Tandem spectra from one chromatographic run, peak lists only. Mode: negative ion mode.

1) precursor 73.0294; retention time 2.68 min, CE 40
> 72.9931 3
> 73.0295 100

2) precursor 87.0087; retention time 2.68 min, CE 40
> 60.7563 33
> 87.0087 100

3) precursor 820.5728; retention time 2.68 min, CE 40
> 71.0138 9
> 78.9589 100
> 124.8657 7
> 125.0009 49
> 152.9954 11
> 163.0164 9
> 179.0116 8
> 192.8609 8
> 230.9639 9
> 230.9866 14
> 255.2328 95
> 281.2493 87
> 304.2867 7
> 348.6543 7
> 419.2591 9

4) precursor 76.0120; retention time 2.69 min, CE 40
> 59.5377 10
> 60.9667 21
> 65.7722 10
> 76.0121 100

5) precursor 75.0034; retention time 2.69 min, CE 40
> 58.0617 100
> 63.5534 86

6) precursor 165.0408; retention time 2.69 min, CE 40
> 74.9908 9
> 79.9573 57
> 80.9649 5
> 82.0410 13
> 91.0221 6
> 93.0013 3
> 93.0342 2
> 121.0294 37
> 123.0564 2
> 147.8929 6
> 149.0094 100
> 150.0095 2
> 150.0322 6
> 165.0407 23

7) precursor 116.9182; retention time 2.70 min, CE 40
> 99.9257 100

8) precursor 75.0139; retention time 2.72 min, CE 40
> 52.0434 99
> 59.9873 100

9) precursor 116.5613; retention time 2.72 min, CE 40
> 99.9257 100

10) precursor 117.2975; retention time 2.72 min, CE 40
> 99.9257 100
> 100.9257 18

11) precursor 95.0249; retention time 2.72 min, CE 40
> 76.9700 100

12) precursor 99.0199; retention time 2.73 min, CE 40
> 57.0342 100
> 71.0133 39
> 99.0197 96

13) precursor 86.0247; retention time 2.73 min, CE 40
> 59.5956 13
> 59.6435 13
> 67.3112 13
> 78.1459 14
> 86.0247 100

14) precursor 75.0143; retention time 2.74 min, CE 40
> 75.0088 100

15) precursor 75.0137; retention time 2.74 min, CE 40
> 59.9670 100
> 73.0294 19

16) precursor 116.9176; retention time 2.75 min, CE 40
> 99.9258 100

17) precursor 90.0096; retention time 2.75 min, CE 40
> 61.9960 2
> 74.9906 8
> 90.0097 100

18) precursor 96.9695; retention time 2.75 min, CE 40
> 76.9700 5
> 78.9589 100
> 78.9667 40
> 96.9695 18

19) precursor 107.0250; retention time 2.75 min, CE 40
> 64.0065 8
> 65.0144 100
> 65.9982 2
> 66.0096 5
> 66.0179 3
> 97.9311 13
> 99.9257 56

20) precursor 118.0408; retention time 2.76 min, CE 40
> 100.9258 100
> 101.9239 8

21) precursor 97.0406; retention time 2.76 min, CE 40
> 76.9698 3
> 78.9588 100
> 78.9666 41
> 97.0405 3

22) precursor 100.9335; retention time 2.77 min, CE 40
> 57.0343 4
> 100.9333 100

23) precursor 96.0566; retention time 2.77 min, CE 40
> 68.0141 3
> 77.9695 100
> 78.9590 16
> 78.9668 5
> 96.0567 25

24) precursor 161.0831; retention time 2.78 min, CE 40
> 65.0143 6
> 82.0406 3
> 91.0297 2
> 95.0611 2
> 96.0562 3
> 99.9249 2
> 108.0572 3
> 115.9206 14
> 116.9284 100
> 117.9285 4
> 119.0615 12
> 120.0567 4
> 121.0279 3
> 121.0520 3
> 130.9548 2
> 134.0357 8
> 134.0720 3
> 142.9246 19
> 143.8898 17
> 144.8907 4
> 145.8894 4
> 161.0836 20

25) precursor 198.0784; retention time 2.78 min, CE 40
> 65.0141 36
> 106.0404 27
> 130.0406 18
> 132.0560 18
> 144.0570 31
> 156.0566 58
> 157.0515 39
> 171.0674 100
> 198.0800 67

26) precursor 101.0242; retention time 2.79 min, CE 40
> 99.9258 17
> 100.9260 11
> 100.9334 63
> 101.0248 2
> 101.0607 100

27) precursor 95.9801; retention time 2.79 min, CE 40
> 77.9695 100
> 78.9588 3
> 95.9803 41

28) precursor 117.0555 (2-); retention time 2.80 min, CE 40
> 99.9257 100
> 100.9258 4

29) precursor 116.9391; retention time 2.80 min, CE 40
> 99.9257 100

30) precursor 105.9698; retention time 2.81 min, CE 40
> 64.0191 83
> 65.0144 100
> 78.9590 74

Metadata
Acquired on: Thermo Q Exactive HF-X Orbitrap
Preparation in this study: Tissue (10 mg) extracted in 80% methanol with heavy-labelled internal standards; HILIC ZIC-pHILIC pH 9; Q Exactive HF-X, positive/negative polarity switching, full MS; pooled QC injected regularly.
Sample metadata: method: data-dependent MS/MS, negative mode; run type: pooled QC; chromatography: HILIC; SeQuant ZIC- pHILIC (150 x 2.1mm,5um); material: Brain
Title: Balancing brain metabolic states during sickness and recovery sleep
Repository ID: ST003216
